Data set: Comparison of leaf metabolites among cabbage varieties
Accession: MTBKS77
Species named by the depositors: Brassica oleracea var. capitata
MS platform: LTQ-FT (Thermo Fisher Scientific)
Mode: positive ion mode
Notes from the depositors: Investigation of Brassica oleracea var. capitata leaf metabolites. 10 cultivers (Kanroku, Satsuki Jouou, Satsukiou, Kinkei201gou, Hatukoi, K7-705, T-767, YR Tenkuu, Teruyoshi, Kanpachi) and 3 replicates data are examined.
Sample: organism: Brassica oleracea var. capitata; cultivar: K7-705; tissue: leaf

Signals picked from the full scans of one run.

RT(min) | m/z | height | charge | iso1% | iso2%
49.79 | 1060.512 | 1.4e4 | - | - | -
49.79 | 827.563 | 1.2e4 | - | - | -
49.79 | 804.576 | 1.1e4 | - | - | -
49.79 | 1102.773 | 9.8e3 | - | - | -
49.82 | 693.450 | 1.4e4 | - | - | -
49.82 | 671.466 | 9.4e3 | - | - | -
49.82 | 685.507 | 8.0e3 | - | - | -
49.85 | 1115.849 | 1.4e4 | 1 | 90 | -
49.85 | 630.191 | 1.4e4 | - | - | -
49.85 | 379.029 | 1.3e4 | - | - | -
49.85 | 235.186 | 1.1e4 | - | - | -
49.85 | 724.453 | 1.0e4 | - | - | -
49.85 | 1084.490 | 1.0e4 | - | - | -
49.88 | 1101.614 | 1.7e4 | - | - | -
49.88 | 574.491 | 1.4e4 | - | - | -
49.88 | 724.459 | 8.3e3 | - | - | -
49.91 | 381.035 | 4.7e4 | - | - | -
49.91 | 495.114 | 2.6e4 | - | - | -
49.91 | 430.371 | 9.8e3 | - | - | -
49.91 | 810.939 | 7.5e3 | - | - | -
49.94 | 615.404 | 1.4e4 | - | - | -
49.94 | 1125.724 | 1.3e4 | - | - | -
49.97 | 493.117 | 2.4e4 | - | - | -
50.00 | 556.442 | 2.1e4 | - | - | -
50.00 | 810.378 | 1.7e4 | - | - | -
50.00 | 311.994 | 1.1e4 | - | - | -
50.00 | 945.672 | 8.4e3 | - | - | -
50.00 | 1086.529 | 8.2e3 | - | - | -
50.00 | 237.187 | 7.9e3 | - | - | -
50.00 | 609.239 | 7.1e3 | - | - | -
50.03 | 714.505 | 1.0e4 | - | - | -
50.06 | 376.021 | 2.1e4 | - | - | -
50.06 | 345.282 | 7.3e3 | - | - | -
50.06 | 379.047 | 7.0e3 | - | - | -
50.09 | 818.413 | 1.7e4 | - | - | -
50.09 | 381.031 | 9.2e3 | - | - | -
50.09 | 708.440 | 7.5e3 | - | - | -
50.12 | 1123.716 | 4.8e4 | 1 | 70 | -
50.12 | 1141.865 | 9.7e3 | - | - | -
50.16 | 1137.833 | 1.1e4 | - | - | -
50.16 | 810.437 | 1.1e4 | - | - | -
50.16 | 1124.538 | 1.0e4 | - | - | -
50.16 | 703.214 | 9.5e3 | - | - | -
50.16 | 707.481 | 8.1e3 | - | - | -
50.19 | 512.416 | 2.8e4 | - | - | -
50.19 | 986.605 | 1.2e4 | - | - | -
50.19 | 598.491 | 9.0e3 | - | - | -
50.19 | 728.486 | 8.5e3 | - | - | -
50.22 | 308.000 | 3.2e4 | - | - | -
50.22 | 1218.777 | 2.9e4 | - | - | -
50.22 | 378.018 | 2.0e4 | - | - | -
50.22 | 235.186 | 1.3e4 | - | - | -
50.22 | 1061.517 | 1.0e4 | - | - | -
50.22 | 717.526 | 9.2e3 | - | - | -
50.22 | 381.042 | 8.5e3 | - | - | -
50.25 | 266.232 | 1.6e4 | - | - | -
50.25 | 1117.864 | 9.2e3 | - | - | -
50.29 | 732.531 | 4.9e4 | - | - | -
50.29 | 1140.863 | 1.2e4 | - | - | -
50.29 | 1441.034 | 1.2e4 | 1 | 96 | 79
50.29 | 610.273 | 1.1e4 | - | - | -
50.29 | 1039.796 | 9.2e3 | - | - | -
50.29 | 685.496 | 9.2e3 | - | - | -
50.32 | 223.593 | 1.4e4 | - | - | -
50.32 | 1340.839 | 9.6e3 | - | - | -
50.32 | 811.377 | 8.2e3 | - | - | -
50.35 | 1439.022 | 1.2e4 | - | - | -
50.38 | 733.534 | 1.4e4 | - | - | -
50.38 | 1418.044 | 9.1e3 | 1 | 104 | -
50.38 | 1119.769 | 9.1e3 | - | - | -
50.38 | 327.272 | 7.8e3 | - | - | -
50.38 | 1101.558 | 6.8e3 | - | - | -
50.41 | 468.390 | 3.5e4 | - | - | -
50.41 | 309.997 | 3.1e4 | - | - | -
50.41 | 803.563 | 1.3e4 | - | - | -
50.41 | 1088.525 | 7.8e3 | - | - | -
50.45 | 1100.714 | 3.6e4 | - | - | -
50.45 | 1138.846 | 1.3e4 | - | - | -
50.45 | 1114.730 | 1.1e4 | - | - | -
50.45 | 805.579 | 1.0e4 | - | - | -
50.45 | 657.265 | 8.4e3 | - | - | -
50.48 | 382.029 | 3.3e4 | - | - | -
50.48 | 377.047 | 1.4e4 | - | - | -
50.48 | 640.287 | 9.3e3 | - | - | -
50.48 | 1123.505 | 7.7e3 | - | - | -
50.51 | 768.563 | 2.6e4 | 1 | 60 | -
50.51 | 1020.754 | 1.7e4 | - | - | -
50.51 | 1140.581 | 8.2e3 | - | - | -
50.54 | 589.483 | 1.6e4 | - | - | -
50.54 | 1102.637 | 1.4e4 | - | - | -
50.54 | 1084.492 | 8.1e3 | - | - | -
50.57 | 379.047 | 7.5e3 | - | - | -
50.57 | 709.450 | 7.2e3 | - | - | -
50.60 | 424.363 | 1.7e4 | - | - | -
50.60 | 810.939 | 9.5e3 | - | - | -
50.63 | 1104.706 | 1.5e4 | - | - | -
50.63 | 707.438 | 7.5e3 | - | - | -
50.66 | 308.000 | 3.8e4 | - | - | -
50.66 | 608.268 | 1.4e4 | - | - | -
50.66 | 1085.696 | 1.2e4 | - | - | -
